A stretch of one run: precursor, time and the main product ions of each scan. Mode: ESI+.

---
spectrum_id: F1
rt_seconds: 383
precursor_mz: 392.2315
masses: [131.8872, 132.0976, 133.1060, 134.9863, 142.0434, 147.1171, 149.0213, 161.0873, 161.1302, 171.0558, 193.8889, 203.9173, 228.0989, 261.9916, 264.1447, 269.0240, 293.0533, 333.3813]
heights: [4868, 3715, 5488, 4956, 3715, 9999, 4336, 4514, 3628, 4514, 3715, 4336, 3540, 3894, 3715, 6196, 3452, 4514]

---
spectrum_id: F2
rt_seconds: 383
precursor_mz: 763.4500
masses: [138.0606, 150.9776, 217.1273, 220.9299, 340.3069, 419.1771, 439.2107, 575.3123, 608.4138, 650.3096, 663.4445, 685.4212, 686.4318, 686.4823, 687.4500, 688.4625, 725.4550, 760.5641]
heights: [1950, 2146, 1708, 1950, 2146, 1999, 1999, 1854, 2097, 2097, 1756, 9999, 3318, 2878, 1902, 1805, 2048, 2048]

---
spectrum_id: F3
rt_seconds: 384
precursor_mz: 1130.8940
masses: [174.9432, 311.2985, 312.2890, 328.3196, 368.3512, 369.3438, 369.3575, 412.3796, 418.4359, 429.7109, 466.4791, 468.4413, 469.4406, 493.0737, 540.9634, 685.3817, 685.4271, 687.4342]
heights: [470, 769, 630, 1571, 2126, 652, 630, 812, 459, 534, 523, 9999, 4069, 449, 534, 523, 491, 459]

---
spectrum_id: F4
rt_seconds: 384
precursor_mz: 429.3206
masses: [132.0930, 138.9882, 147.1143, 153.8969, 202.9579, 218.9052, 250.0377, 250.8597, 297.9870, 301.7955, 306.2130, 311.1294, 311.3085, 324.2292, 365.1608, 368.3549, 371.1602, 429.3167]
heights: [821, 653, 765, 970, 895, 821, 653, 858, 895, 709, 1008, 821, 746, 933, 765, 690, 914, 9999]

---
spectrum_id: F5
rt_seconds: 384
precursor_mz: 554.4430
masses: [57.9277, 101.0249, 102.1020, 158.9323, 184.1727, 277.1426, 283.2657, 284.2633, 285.2761, 320.9263, 321.9182, 340.3187, 341.3191, 367.1831, 367.3357, 446.6751, 475.8060, 507.8241]
heights: [2488, 2488, 2335, 2335, 2995, 2284, 3503, 2741, 2842, 2284, 2488, 9999, 2284, 2893, 2234, 2842, 2335, 3147]

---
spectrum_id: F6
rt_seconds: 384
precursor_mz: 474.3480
masses: [103.0938, 133.1060, 171.1052, 179.0366, 247.0881, 258.9658, 315.3034, 335.1891, 339.1331, 351.1609, 371.6511, 400.8734, 413.2611, 414.2654, 441.7839, 457.3253, 472.1705, 474.3507]
heights: [3951, 3710, 3548, 3145, 3710, 3305, 2822, 3627, 3386, 4434, 5000, 4110, 2983, 2901, 4193, 3064, 2901, 9999]

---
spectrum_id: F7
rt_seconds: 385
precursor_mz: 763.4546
masses: [100.1167, 129.9947, 209.0797, 306.0076, 330.2526, 342.0643, 345.1522, 378.8647, 385.1040, 424.1182, 489.1834, 590.2692, 685.4406, 685.5868, 686.4343, 687.4290, 688.4595, 759.3408]
heights: [1433, 1521, 1404, 1521, 1316, 1082, 1140, 1199, 1169, 1169, 1199, 1286, 9999, 1140, 7426, 3215, 1374, 1316]

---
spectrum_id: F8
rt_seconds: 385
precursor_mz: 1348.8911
masses: [685.4340, 686.4388, 687.4465, 688.4371]
heights: [9999, 4333, 1027, 316]

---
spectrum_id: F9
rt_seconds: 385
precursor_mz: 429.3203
masses: [129.9811, 148.1154, 156.9962, 158.9524, 168.8943, 210.1257, 214.1579, 261.1547, 288.8844, 298.2207, 305.0718, 324.6882, 331.2336, 338.1992, 357.2026, 360.0558, 409.4909, 429.3157]
heights: [1340, 1232, 2065, 1340, 1631, 1631, 1413, 1232, 1340, 1594, 1594, 2029, 1594, 1557, 1196, 1232, 1957, 9999]

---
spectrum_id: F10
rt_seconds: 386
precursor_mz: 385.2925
masses: [97.9854, 131.8850, 144.1648, 147.1119, 197.0304, 200.1070, 245.0775, 247.0756, 259.2445, 271.1354, 293.1317, 299.1976, 307.2449, 309.2002, 310.2104, 311.3226, 343.2507, 385.2897]
heights: [850, 1252, 1297, 1141, 984, 1297, 895, 850, 895, 1276, 1052, 1096, 1319, 1343, 895, 872, 917, 9999]

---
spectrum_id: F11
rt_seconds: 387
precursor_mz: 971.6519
masses: [309.1233, 309.2031, 310.2121, 311.2677, 685.4327, 686.4363, 687.4458, 688.4310]
heights: [330, 1389, 602, 466, 9999, 4182, 1083, 350]

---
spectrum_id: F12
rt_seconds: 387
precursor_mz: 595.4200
masses: [80.0970, 127.0098, 153.1694, 156.9613, 177.8297, 203.1451, 221.1574, 231.1723, 244.2090, 255.9384, 302.6983, 303.0624, 308.7748, 309.2040, 309.9195, 310.2084, 311.2075, 464.8257]
heights: [708, 577, 498, 590, 590, 655, 1756, 577, 721, 511, 616, 537, 537, 9999, 590, 1520, 655, 708]

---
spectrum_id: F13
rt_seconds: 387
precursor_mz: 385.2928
masses: [118.0642, 145.0240, 171.1079, 175.0722, 185.0273, 186.1064, 201.1304, 202.1223, 206.1003, 247.0506, 286.0296, 295.1149, 299.0668, 309.2014, 310.2033, 314.2159, 326.2645, 385.2906]
heights: [3386, 2362, 2912, 3308, 2597, 2126, 2756, 3071, 2519, 4172, 2284, 3542, 3779, 2597, 2678, 2834, 2597, 9999]

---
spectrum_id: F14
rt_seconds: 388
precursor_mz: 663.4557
masses: [147.1144, 251.0471, 307.1122, 327.0792, 328.0799, 383.1393, 384.1437, 385.1477, 439.2011, 440.2041, 495.2643, 496.2712, 497.2676, 551.3233, 552.3309, 553.3265, 607.3889, 608.3900]
heights: [513, 994, 583, 2234, 770, 5361, 940, 508, 5912, 1192, 9999, 3457, 1219, 3938, 1640, 422, 1384, 1053]

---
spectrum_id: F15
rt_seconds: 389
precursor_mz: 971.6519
masses: [98.1037, 107.9678, 309.1992, 310.1297, 310.2349, 311.2521, 312.2574, 327.2034, 426.7784, 595.1196, 685.3572, 685.4377, 686.4379, 686.6726, 687.4360, 688.4515, 701.4078, 800.2598]
heights: [723, 759, 917, 793, 776, 1587, 1094, 846, 723, 759, 741, 9999, 5590, 723, 1781, 1799, 1288, 759]

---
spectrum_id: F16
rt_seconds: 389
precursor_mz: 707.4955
masses: [197.8666, 251.0458, 267.8583, 273.1283, 275.1945, 301.1459, 345.1745, 383.1497, 398.2517, 473.1139, 495.2661, 496.2533, 509.7366, 525.3070, 551.3195, 606.1187, 704.4615, 707.4876]
heights: [605, 627, 605, 528, 506, 484, 484, 539, 484, 660, 869, 539, 506, 572, 781, 484, 539, 9999]

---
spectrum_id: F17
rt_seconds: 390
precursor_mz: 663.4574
masses: [147.1181, 251.0455, 307.1078, 327.0774, 328.0778, 363.1623, 383.1408, 384.1449, 439.2027, 440.2071, 495.2639, 496.2684, 497.2701, 551.3271, 552.3337, 607.3899, 608.3790, 663.4629]
heights: [579, 1584, 1263, 5336, 812, 638, 7538, 2585, 9701, 6113, 9999, 4011, 621, 5605, 1653, 2054, 993, 5844]

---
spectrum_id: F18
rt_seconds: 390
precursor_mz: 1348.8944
masses: [685.4360, 686.4376, 687.4400, 688.4575]
heights: [9999, 4448, 1117, 463]

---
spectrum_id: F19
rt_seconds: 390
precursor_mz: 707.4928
masses: [112.9543, 235.0558, 269.8685, 320.9583, 326.2572, 383.1402, 418.0126, 475.2635, 490.1127, 495.2693, 496.2705, 607.4030, 608.3985, 655.1403, 663.4492, 672.6992, 683.6041, 707.4877]
heights: [822, 953, 841, 1066, 822, 1103, 897, 1233, 841, 1439, 1215, 953, 916, 860, 1327, 897, 1121, 9999]

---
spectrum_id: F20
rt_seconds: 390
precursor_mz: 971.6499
masses: [107.9678, 217.1244, 221.1548, 305.2664, 305.2943, 309.0861, 309.1246, 309.2023, 311.2100, 311.2574, 311.2804, 312.2413, 441.8843, 514.1136, 682.9122, 685.4314, 686.4308, 687.4246]
heights: [1632, 1551, 1795, 2245, 1510, 1999, 1837, 3877, 1755, 1714, 1877, 1592, 1551, 2041, 1795, 9999, 7182, 2041]

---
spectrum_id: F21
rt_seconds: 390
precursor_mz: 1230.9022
masses: [123.1237, 309.1985, 311.3077, 323.1621, 327.2538, 368.3529, 369.3507, 454.8898, 536.9620, 566.1926, 567.7565, 568.4569, 569.4673, 685.4292, 701.4219, 712.7262, 891.1616, 1096.9760]
heights: [1313, 2358, 1433, 1254, 1224, 6269, 2179, 1313, 1254, 1433, 1850, 9999, 4357, 2925, 1642, 1612, 1224, 1254]

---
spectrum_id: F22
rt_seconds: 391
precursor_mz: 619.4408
masses: [88.0159, 206.1745, 220.9329, 245.1771, 250.1289, 257.8875, 305.1934, 410.7442, 426.2192, 437.2167, 441.5203, 477.2961, 498.9734, 522.3459, 543.7257, 583.4323, 617.8157, 619.4368]
heights: [435, 371, 353, 507, 435, 371, 408, 435, 362, 389, 408, 543, 371, 353, 489, 471, 389, 9999]

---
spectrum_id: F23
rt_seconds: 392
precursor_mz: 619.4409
masses: [133.0831, 169.0754, 174.0939, 194.9323, 241.9839, 256.0371, 333.8867, 350.8477, 361.2615, 389.1492, 407.2104, 437.2393, 528.9901, 540.7921, 562.0894, 567.2729, 574.3293, 619.4395]
heights: [516, 463, 463, 495, 684, 463, 442, 453, 558, 442, 463, 1011, 495, 558, 453, 453, 537, 9999]

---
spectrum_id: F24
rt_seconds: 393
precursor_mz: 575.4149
masses: [128.9574, 184.8892, 240.1700, 291.1552, 293.1624, 305.1517, 325.9625, 332.0309, 332.1796, 353.8551, 438.4478, 456.1471, 523.5157, 550.8309, 552.6495, 572.7755, 572.8136, 575.4090]
heights: [527, 527, 491, 563, 599, 479, 539, 563, 623, 467, 479, 479, 575, 587, 467, 491, 503, 9999]

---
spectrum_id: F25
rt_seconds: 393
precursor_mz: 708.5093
masses: [107.9926, 199.1481, 200.8651, 283.2493, 340.3254, 387.2355, 440.2015, 440.2267, 459.6650, 495.2640, 496.2603, 497.4054, 551.3383, 552.3428, 607.3842, 610.4185, 663.4568, 678.2703]
heights: [6341, 5487, 4756, 5487, 4878, 5365, 9999, 6951, 5243, 9389, 5609, 5243, 9267, 5121, 9145, 5731, 6951, 6951]

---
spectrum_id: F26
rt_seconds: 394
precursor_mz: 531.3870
masses: [175.1539, 209.9584, 237.1323, 248.1436, 318.6627, 346.2366, 349.1918, 350.1733, 355.0543, 356.7702, 368.2824, 379.2057, 405.2208, 415.1894, 473.9195, 483.4120, 490.4698, 531.3871]
heights: [617, 507, 659, 617, 823, 549, 590, 576, 535, 507, 521, 590, 535, 535, 686, 562, 562, 9999]

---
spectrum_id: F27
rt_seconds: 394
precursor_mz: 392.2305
masses: [105.0695, 119.0872, 133.1037, 138.1402, 147.1162, 150.0205, 171.1079, 171.9942, 213.1514, 251.0116, 265.1161, 269.0198, 271.1125, 305.0336, 305.0558, 308.0862, 311.0663, 390.3280]
heights: [4050, 3635, 4792, 3884, 9999, 3388, 4462, 3635, 4296, 5288, 3471, 3967, 3718, 7602, 3967, 4296, 3801, 3554]

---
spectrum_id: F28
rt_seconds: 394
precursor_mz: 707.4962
masses: [129.9901, 133.0946, 145.1079, 284.1880, 340.3252, 355.2755, 383.1381, 423.4791, 439.2092, 439.3569, 495.2583, 496.2538, 551.3276, 607.3934, 663.3628, 663.4500, 664.4557, 707.4904]
heights: [1276, 1507, 1449, 1333, 1305, 1305, 1535, 1449, 1826, 1276, 3159, 1535, 3100, 4406, 1305, 2986, 1305, 9999]

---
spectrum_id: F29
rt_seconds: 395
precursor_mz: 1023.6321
masses: [103.0332, 189.1225, 359.2059, 359.2481, 361.1756, 361.2683, 362.1764, 362.2685, 364.2107, 405.0285, 511.3466, 515.0392, 527.2018, 657.5165, 685.4290, 686.4351, 686.5892, 701.4115]
heights: [2776, 2248, 2392, 2583, 9999, 3923, 4353, 2488, 2248, 2345, 2201, 2057, 2296, 2106, 9569, 9662, 2153, 2153]

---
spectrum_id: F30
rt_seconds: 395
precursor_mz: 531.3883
masses: [106.0407, 107.0886, 135.0903, 154.9356, 173.1288, 181.0716, 265.2326, 306.7704, 321.9324, 349.1797, 350.1880, 413.3095, 441.7628, 473.2306, 522.2731, 528.6191, 529.3149, 531.3854]
heights: [506, 444, 568, 516, 454, 619, 464, 557, 526, 485, 568, 444, 495, 578, 557, 433, 526, 9999]

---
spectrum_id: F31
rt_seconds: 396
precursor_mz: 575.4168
masses: [107.9657, 115.0773, 196.0760, 238.9193, 243.9538, 262.9072, 271.9256, 283.0951, 291.2367, 301.1319, 324.2470, 381.1730, 416.8942, 496.7618, 506.3405, 525.1243, 572.3848, 573.5234]
heights: [9200, 9597, 7601, 7800, 7800, 9001, 8400, 7397, 9999, 6400, 8400, 6802, 9200, 7199, 7000, 6598, 6802, 7199]

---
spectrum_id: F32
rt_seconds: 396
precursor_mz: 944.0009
masses: [191.9124, 278.8914, 283.1453, 283.1822, 284.1331, 284.2391, 285.1676, 286.2083, 315.2361, 340.1674, 462.8537, 631.5008, 670.5017, 685.4279, 686.4283, 729.9541, 751.0707, 907.0237]
heights: [2900, 2346, 2593, 2654, 3086, 4443, 2407, 2531, 2407, 3025, 2531, 3518, 2346, 9999, 3457, 3025, 2346, 2839]

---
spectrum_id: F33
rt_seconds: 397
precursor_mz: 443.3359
masses: [192.0253, 196.0703, 212.8229, 235.0738, 247.0096, 261.1331, 266.1083, 313.1580, 332.2409, 342.0198, 345.6734, 352.6813, 353.1853, 354.1656, 355.1888, 411.1473, 432.4874, 443.3300]
heights: [1269, 1190, 1402, 2512, 1349, 1349, 1296, 1799, 1376, 1190, 1534, 3095, 1640, 1323, 1323, 1217, 1587, 9999]

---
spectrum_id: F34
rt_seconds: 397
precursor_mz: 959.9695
masses: [89.0590, 193.0499, 288.9246, 295.1077, 299.2076, 300.2413, 301.1454, 301.2353, 495.2721, 496.2692, 516.6298, 553.3978, 559.0493, 644.2327, 685.4349, 686.4338, 732.0037, 901.5348]
heights: [2900, 2228, 1814, 2228, 2695, 2228, 2280, 2383, 2020, 1865, 1969, 2331, 2176, 1865, 8651, 9999, 2176, 2020]

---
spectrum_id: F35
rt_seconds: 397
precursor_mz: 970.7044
masses: [216.8925, 269.0482, 305.2396, 305.9307, 307.2445, 309.0752, 309.1238, 309.1469, 311.2569, 312.2289, 313.2637, 496.1849, 671.4756, 685.3566, 685.4299, 686.4340, 687.4273, 921.9796]
heights: [857, 876, 821, 1113, 857, 1095, 839, 912, 1606, 803, 985, 894, 876, 949, 9999, 4963, 1277, 967]

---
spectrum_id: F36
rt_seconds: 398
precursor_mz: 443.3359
masses: [123.1323, 147.1092, 155.1237, 173.9282, 175.0692, 202.0512, 221.2374, 246.0876, 264.0214, 265.2193, 278.0821, 279.0784, 352.6768, 353.7160, 354.1955, 403.2033, 437.6847, 443.3337]
heights: [989, 1083, 893, 950, 931, 1064, 1045, 1197, 970, 1027, 1350, 1122, 2339, 989, 1197, 931, 912, 9999]

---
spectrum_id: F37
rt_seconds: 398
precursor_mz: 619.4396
masses: [188.9186, 191.0666, 218.1840, 246.0876, 249.1568, 288.9278, 323.2045, 326.1345, 358.7647, 371.1519, 387.2623, 417.4180, 429.3348, 467.7171, 517.9512, 556.5999, 617.4299, 619.4363]
heights: [1780, 1459, 1317, 1210, 1993, 1637, 1494, 2491, 1246, 1246, 1246, 1174, 1210, 1352, 1388, 1317, 1317, 9999]

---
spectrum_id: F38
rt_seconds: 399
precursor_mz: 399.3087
masses: [147.1237, 158.0550, 186.9976, 208.0388, 217.9812, 221.1160, 242.1229, 251.0170, 271.1185, 275.0818, 297.2448, 298.8219, 305.0330, 317.1362, 322.1927, 347.1327, 379.0926, 399.3053]
heights: [2221, 2929, 2121, 2627, 2121, 2676, 2070, 2374, 2727, 3232, 2323, 2221, 2273, 2121, 2575, 2020, 2273, 9999]

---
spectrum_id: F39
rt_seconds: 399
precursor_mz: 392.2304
masses: [89.0552, 101.0028, 119.0805, 130.0761, 147.1180, 148.1151, 148.9933, 149.0249, 178.1294, 179.8094, 194.9570, 238.0583, 251.0066, 252.0270, 273.0291, 305.0511, 323.0614, 378.2096]
heights: [3806, 3628, 3540, 5219, 9999, 4602, 3628, 5043, 4160, 4336, 3628, 4248, 4514, 3715, 3894, 4689, 3628, 5043]

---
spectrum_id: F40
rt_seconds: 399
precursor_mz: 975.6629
masses: [169.1580, 309.1801, 312.2608, 314.2310, 316.1269, 316.2366, 317.2425, 416.0528, 492.3571, 495.2673, 594.6768, 656.5766, 685.4296, 686.4292, 687.4482, 688.4466, 880.1138, 930.5987]
heights: [986, 1124, 963, 1261, 940, 1147, 986, 895, 986, 1193, 1009, 963, 9999, 4336, 2041, 1835, 917, 940]

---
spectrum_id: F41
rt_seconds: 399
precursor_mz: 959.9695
masses: [70.0688, 242.0702, 294.1612, 296.6927, 298.1377, 299.1454, 301.1339, 382.3041, 455.7894, 544.8625, 552.3352, 583.0757, 601.6277, 685.4296, 686.4313, 714.4796, 897.0698, 954.2068]
heights: [1798, 1798, 1974, 1842, 2807, 2192, 3288, 2018, 2149, 2676, 1930, 1974, 1710, 9999, 4428, 2149, 1886, 1754]

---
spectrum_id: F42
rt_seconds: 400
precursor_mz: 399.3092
masses: [175.9632, 194.1493, 194.9683, 201.0313, 208.0361, 218.0313, 219.2467, 232.8211, 242.1447, 254.1486, 274.9070, 289.0938, 313.9933, 323.2155, 326.0879, 345.1592, 359.2024, 399.3048]
heights: [1838, 1793, 2018, 2152, 1525, 1659, 1479, 1479, 1570, 1838, 1479, 2063, 1793, 2959, 1525, 1704, 1838, 9999]

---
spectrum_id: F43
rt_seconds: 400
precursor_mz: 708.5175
masses: [161.8484, 329.1861, 339.8442, 383.1361, 439.2139, 440.1984, 443.2446, 453.4005, 495.2639, 496.2795, 551.3267, 552.3278, 576.1713, 605.4615, 608.3902, 664.4132, 683.9000, 705.3536]
heights: [2296, 2500, 2907, 4082, 4133, 2397, 2448, 2092, 3825, 3061, 9999, 4336, 2856, 2245, 2551, 2347, 2551, 2654]

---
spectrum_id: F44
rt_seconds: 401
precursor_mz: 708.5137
masses: [242.9353, 307.7194, 309.8878, 376.3159, 380.2488, 417.2072, 439.2063, 440.2222, 441.2151, 495.2679, 521.1093, 551.3333, 552.3353, 591.3285, 605.4130, 607.3849, 609.3756, 611.4120]
heights: [2512, 2512, 2462, 2261, 2612, 2210, 4321, 3518, 2210, 9999, 2563, 4772, 4824, 2110, 2964, 2612, 2712, 2261]

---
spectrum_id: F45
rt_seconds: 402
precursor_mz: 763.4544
masses: [104.1108, 357.7707, 371.1562, 372.1461, 420.0781, 431.9788, 439.2190, 531.9971, 551.3338, 578.6539, 608.2665, 649.3962, 668.0715, 685.4265, 685.5643, 686.4498, 687.4573, 690.1398]
heights: [2418, 2093, 1488, 1534, 1534, 2093, 2047, 1581, 1907, 1442, 1488, 1860, 2047, 9999, 2047, 8651, 2418, 1534]

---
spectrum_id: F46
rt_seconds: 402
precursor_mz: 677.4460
masses: [295.8914, 307.1091, 326.8901, 327.0755, 383.1420, 389.2943, 439.2004, 440.2070, 487.1648, 495.2678, 496.2566, 496.2656, 551.3272, 552.3306, 552.4061, 607.3881, 663.4564, 677.4445]
heights: [1687, 2438, 1750, 2688, 2312, 1875, 4751, 3156, 1687, 6782, 1813, 2156, 9999, 2844, 1813, 5751, 2312, 4812]

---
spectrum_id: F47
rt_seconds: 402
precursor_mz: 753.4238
masses: [149.0202, 222.8124, 305.0091, 385.1781, 406.7003, 419.3156, 463.7448, 473.2436, 489.1216, 551.3167, 609.2879, 617.7523, 678.0317, 679.3746, 685.4320, 686.4423, 709.9498, 751.4448]
heights: [2317, 2439, 2439, 2500, 2805, 2439, 2500, 2683, 2988, 2378, 2134, 3720, 2073, 2561, 9999, 3659, 2683, 2378]

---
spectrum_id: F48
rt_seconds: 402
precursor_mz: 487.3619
masses: [105.0694, 125.0992, 193.1689, 214.0180, 214.0762, 239.9848, 273.9939, 287.6913, 318.1901, 348.8782, 362.1660, 382.8068, 412.0117, 421.2945, 446.8642, 470.4290, 485.2996, 487.3598]
heights: [887, 832, 702, 1109, 702, 702, 684, 702, 702, 758, 1053, 906, 665, 684, 795, 702, 1072, 9999]

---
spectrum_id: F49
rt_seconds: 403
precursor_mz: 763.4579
masses: [104.0762, 137.1313, 324.2291, 394.1394, 434.8460, 497.8847, 527.0552, 547.1141, 557.8832, 559.3226, 592.2338, 595.4300, 609.3959, 659.1042, 682.5478, 685.4332, 686.4388, 686.5940]
heights: [1623, 1698, 1808, 1512, 1734, 1439, 2510, 1402, 1844, 1550, 1550, 2435, 2030, 1439, 2066, 9999, 7123, 1698]

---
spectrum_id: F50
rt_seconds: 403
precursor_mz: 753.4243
masses: [94.0660, 102.0899, 338.9461, 408.2068, 424.7781, 439.2106, 462.8408, 483.2235, 515.2648, 524.6819, 552.3078, 600.9208, 648.4227, 665.4914, 685.4342, 686.4454, 688.4309, 698.7253]
heights: [4018, 1484, 1572, 1528, 2184, 1747, 1484, 1484, 2009, 2270, 2575, 1703, 1354, 1528, 9999, 5107, 1528, 1921]

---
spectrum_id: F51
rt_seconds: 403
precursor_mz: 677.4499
masses: [129.9878, 327.0823, 328.0786, 346.9218, 383.1382, 439.2034, 440.2065, 495.2651, 496.2656, 551.2557, 551.3274, 552.3201, 568.2638, 607.3917, 608.3936, 663.4521, 664.4602, 677.4511]
heights: [1332, 1533, 2512, 1557, 2412, 3818, 2060, 9999, 3115, 1282, 9398, 3066, 1231, 5781, 2336, 2336, 2085, 3567]

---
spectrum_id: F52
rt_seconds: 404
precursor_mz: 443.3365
masses: [98.0662, 127.0524, 147.1133, 182.1122, 191.1395, 224.1364, 265.0836, 278.0828, 291.7293, 345.6589, 352.6725, 353.2001, 353.6849, 354.1670, 373.1604, 410.1167, 441.4241, 443.3342]
heights: [1598, 1404, 1066, 1283, 1549, 1138, 1089, 1186, 1089, 1138, 2154, 1549, 1380, 1332, 1404, 1258, 1066, 9999]

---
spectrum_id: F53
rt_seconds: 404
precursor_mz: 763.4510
masses: [282.7904, 350.7133, 368.3471, 404.2556, 406.1266, 408.0501, 418.2851, 495.2517, 540.3940, 541.2549, 553.0986, 561.5419, 591.1010, 685.4324, 686.4371, 726.3558, 746.2947, 759.1266]
heights: [1759, 1413, 1345, 1723, 1586, 1723, 1586, 1827, 1345, 1586, 1379, 1586, 1413, 9999, 6274, 1689, 1517, 1379]

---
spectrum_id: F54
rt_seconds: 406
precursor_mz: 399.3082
masses: [119.0828, 133.1037, 147.1150, 157.1059, 191.1329, 217.2240, 224.0172, 237.0586, 240.0897, 265.0674, 273.1578, 286.2483, 287.0267, 291.0758, 314.0394, 332.1904, 366.4168, 399.3088]
heights: [1666, 1904, 3095, 2024, 1548, 1825, 1865, 1587, 1745, 1745, 1548, 1587, 1548, 2420, 1786, 1825, 2103, 9999]

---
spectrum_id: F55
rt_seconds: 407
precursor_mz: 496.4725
masses: [102.0918, 125.0835, 158.9672, 161.0644, 164.9880, 245.1613, 291.0802, 329.9882, 335.7582, 339.3225, 349.7893, 351.3171, 354.1842, 396.3839, 397.3825, 398.3982, 405.2083, 426.2271]
heights: [3093, 3022, 3022, 3452, 2517, 3237, 2374, 2590, 2734, 3452, 3166, 2878, 4245, 9999, 2805, 2590, 2517, 2734]

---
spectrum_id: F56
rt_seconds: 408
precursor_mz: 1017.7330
masses: [227.9514, 252.8715, 306.1291, 353.2335, 355.2841, 356.2779, 356.3187, 359.1307, 496.2558, 559.1340, 622.4055, 647.2369, 684.5924, 685.4319, 686.4357, 686.5309, 687.7100, 689.9614]
heights: [2140, 2239, 2438, 2239, 9999, 3581, 1990, 2090, 2339, 2090, 2090, 2189, 2189, 6865, 6718, 2090, 1990, 2090]

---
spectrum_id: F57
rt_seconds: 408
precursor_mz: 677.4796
masses: [135.1342, 147.9990, 353.1624, 377.6604, 383.1383, 384.1346, 439.1018, 439.2020, 440.1995, 495.2625, 496.2716, 551.3259, 552.3290, 607.3890, 608.3942, 609.3926, 641.9564, 677.4782]
heights: [846, 815, 939, 923, 1877, 846, 800, 4707, 1615, 9462, 3293, 6938, 769, 3415, 1046, 1000, 785, 9999]

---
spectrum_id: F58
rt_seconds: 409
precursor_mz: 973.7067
masses: [221.9782, 258.1909, 309.1272, 310.2065, 311.1993, 311.2533, 312.2570, 313.2491, 314.1733, 314.2008, 315.1839, 415.1888, 607.4171, 674.8217, 685.4346, 685.6708, 686.4349, 881.2778]
heights: [1428, 1365, 4126, 1841, 2793, 5302, 2888, 1396, 1618, 1365, 1555, 1841, 1587, 1809, 9999, 1745, 6284, 1460]

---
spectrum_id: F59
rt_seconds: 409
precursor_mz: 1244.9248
masses: [205.0812, 231.0903, 254.9678, 368.3509, 369.3517, 374.2990, 394.3659, 503.2814, 582.4696, 583.4727, 584.0136, 585.4623, 685.4246, 687.7100, 712.6935, 821.0610, 894.6696, 1005.5964]
heights: [2246, 2353, 2300, 9999, 7538, 2300, 2566, 2673, 9145, 4170, 2566, 2619, 6415, 2300, 2780, 2246, 2353, 2300]

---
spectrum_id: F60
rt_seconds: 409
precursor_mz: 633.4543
masses: [135.9777, 145.0862, 158.9703, 162.9111, 173.1104, 175.1300, 233.1462, 289.2089, 307.8658, 318.2468, 343.8332, 385.2286, 585.5058, 611.1116, 618.8209, 630.8904, 631.8929, 633.4556]
heights: [509, 389, 489, 509, 529, 409, 489, 539, 399, 399, 529, 419, 469, 439, 399, 419, 638, 9999]

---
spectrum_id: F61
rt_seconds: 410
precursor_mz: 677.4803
masses: [135.1296, 258.8342, 295.1248, 327.0750, 383.1391, 384.1375, 439.2006, 440.2018, 495.2635, 495.3253, 496.2657, 551.3285, 552.3275, 607.3857, 608.3867, 658.0263, 663.4442, 677.4788]
heights: [892, 948, 873, 1688, 4895, 1081, 4914, 1992, 9413, 948, 4421, 9999, 2429, 5712, 2239, 1025, 1556, 7363]

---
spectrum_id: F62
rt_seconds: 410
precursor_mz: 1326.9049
masses: [363.1797, 439.1943, 465.9673, 466.9216, 495.2657, 496.2625, 551.3221, 552.3275, 553.3416, 554.3441, 607.3956, 608.3900, 609.4069, 662.2861, 663.4524, 664.4564, 666.4567, 685.4329]
heights: [2438, 1943, 2544, 1731, 9999, 2790, 5161, 6923, 2226, 1626, 7597, 5761, 3532, 1626, 8090, 7807, 1837, 2756]

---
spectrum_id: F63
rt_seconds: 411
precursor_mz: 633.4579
masses: [134.9978, 156.9512, 158.9613, 182.0988, 184.9839, 202.0770, 261.0935, 303.1489, 348.9043, 393.3141, 437.2339, 475.2417, 499.3470, 509.3860, 540.0933, 598.9709, 604.5808, 633.4507]
heights: [749, 877, 749, 669, 638, 829, 749, 654, 622, 798, 654, 702, 702, 781, 606, 798, 606, 9999]

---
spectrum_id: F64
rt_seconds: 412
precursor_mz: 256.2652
masses: [116.1059, 116.9854, 117.1060, 125.0948, 138.0980, 144.1361, 145.1079, 171.1029, 175.1222, 183.0858, 186.1145, 186.1796, 195.1074, 200.1971, 216.1635, 220.1851, 226.1762, 256.2629]
heights: [2127, 1701, 1744, 1744, 1915, 1744, 1999, 2553, 2085, 1744, 1830, 1999, 1872, 1915, 2213, 1701, 2297, 9999]

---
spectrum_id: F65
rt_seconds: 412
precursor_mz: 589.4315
masses: [133.0991, 173.0424, 209.0854, 231.1874, 265.0999, 287.1785, 307.1820, 322.0504, 339.1148, 360.3882, 384.1945, 393.2195, 394.2123, 434.2321, 545.3420, 582.2024, 585.8723, 589.4266]
heights: [995, 1063, 950, 1018, 928, 837, 928, 769, 746, 1018, 1153, 837, 1063, 1018, 1086, 792, 792, 9999]

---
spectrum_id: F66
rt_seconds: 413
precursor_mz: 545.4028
masses: [48.9722, 180.1168, 192.9754, 236.9974, 243.2146, 246.8566, 249.9370, 249.9716, 266.0502, 374.1762, 410.9783, 451.9486, 505.3424, 521.8821, 536.5101, 542.4410, 543.3453, 545.4016]
heights: [595, 1012, 723, 723, 563, 579, 691, 579, 723, 627, 611, 788, 563, 675, 563, 643, 643, 9999]

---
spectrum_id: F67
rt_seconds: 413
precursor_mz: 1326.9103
masses: [395.0568, 424.9301, 439.2027, 440.2063, 495.2674, 496.2690, 551.2561, 551.3281, 552.3302, 607.3898, 608.3881, 609.4048, 658.3026, 663.4498, 664.4541, 665.4654, 685.4338, 853.2512]
heights: [1092, 1052, 1505, 1361, 9999, 1732, 1072, 6616, 4082, 6723, 3423, 1257, 1010, 7133, 4165, 1774, 1526, 1196]

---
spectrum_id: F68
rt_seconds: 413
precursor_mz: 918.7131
masses: [175.9977, 257.1635, 321.9302, 341.9334, 439.2173, 495.2669, 551.3303, 552.3261, 565.9657, 607.3837, 608.4019, 622.4608, 663.4490, 664.4424, 677.9800, 685.4513, 789.9954, 791.0000]
heights: [3286, 2402, 2685, 2473, 2790, 7065, 5019, 2510, 3781, 4099, 2685, 2544, 4099, 3286, 6713, 3144, 9999, 3674]

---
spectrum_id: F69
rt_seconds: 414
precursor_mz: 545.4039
masses: [91.0553, 182.9672, 203.0881, 212.1672, 228.0536, 256.9708, 349.1754, 352.6913, 378.2137, 406.7201, 458.9948, 468.2083, 492.8345, 495.2499, 503.3484, 513.2064, 542.6816, 545.4016]
heights: [735, 1111, 461, 820, 854, 649, 496, 684, 598, 803, 684, 598, 530, 649, 598, 496, 701, 9999]

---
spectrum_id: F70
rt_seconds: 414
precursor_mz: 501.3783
masses: [63.0233, 105.0714, 198.0120, 242.1633, 245.1893, 258.1782, 258.8181, 274.2211, 283.2690, 341.9977, 345.1962, 357.8720, 381.6936, 390.9530, 415.1767, 441.3109, 453.6803, 501.3754]
heights: [624, 713, 606, 677, 767, 660, 641, 909, 802, 641, 767, 1105, 713, 980, 767, 677, 767, 9999]

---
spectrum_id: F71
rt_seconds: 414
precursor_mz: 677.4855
masses: [124.0772, 147.1228, 251.0423, 316.8529, 327.0756, 347.2256, 372.2188, 383.1412, 439.1978, 440.2079, 495.2634, 496.2638, 551.3302, 552.3315, 607.3866, 608.4006, 663.4531, 677.4766]
heights: [724, 789, 1867, 950, 1529, 998, 789, 2093, 6391, 1031, 9999, 1465, 5537, 1836, 5058, 1337, 1127, 6088]

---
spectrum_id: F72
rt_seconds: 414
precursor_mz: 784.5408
masses: [62.0788, 107.0741, 121.9537, 122.0042, 122.0974, 122.1221, 123.0944, 124.0854, 191.0392, 280.9091, 420.8491, 471.0074, 607.3875, 685.4476, 686.4334, 765.4179, 779.9792, 781.4919]
heights: [1955, 2221, 1955, 2221, 9999, 1911, 5112, 3823, 2044, 2221, 2044, 1999, 3645, 3288, 3156, 2267, 2221, 2578]

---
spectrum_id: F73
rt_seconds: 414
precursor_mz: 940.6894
masses: [208.1136, 252.1820, 274.1585, 274.1877, 277.1854, 277.2318, 278.1107, 278.1604, 278.2125, 279.1671, 279.2204, 399.2766, 595.1965, 607.3675, 685.4323, 686.4420, 700.5833, 762.9310]
heights: [2544, 2367, 2307, 2425, 2485, 2663, 2485, 2190, 2544, 2012, 2544, 2012, 2071, 2071, 9999, 5327, 2425, 2071]

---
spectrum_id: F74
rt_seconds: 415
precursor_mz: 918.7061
masses: [249.9263, 258.1788, 309.0230, 321.9308, 341.9351, 453.9533, 454.9458, 465.0225, 495.2703, 543.9826, 565.9498, 565.9779, 677.9628, 678.9782, 685.4252, 685.4635, 789.9811, 790.9974]
heights: [3755, 2878, 2976, 5366, 3171, 5366, 3659, 2829, 4047, 2878, 4243, 5219, 9999, 3220, 3025, 4731, 6000, 5366]

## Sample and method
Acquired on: maXis
Sample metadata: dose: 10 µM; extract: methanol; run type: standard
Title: NIH Pharmacologically Active Library
MassIVE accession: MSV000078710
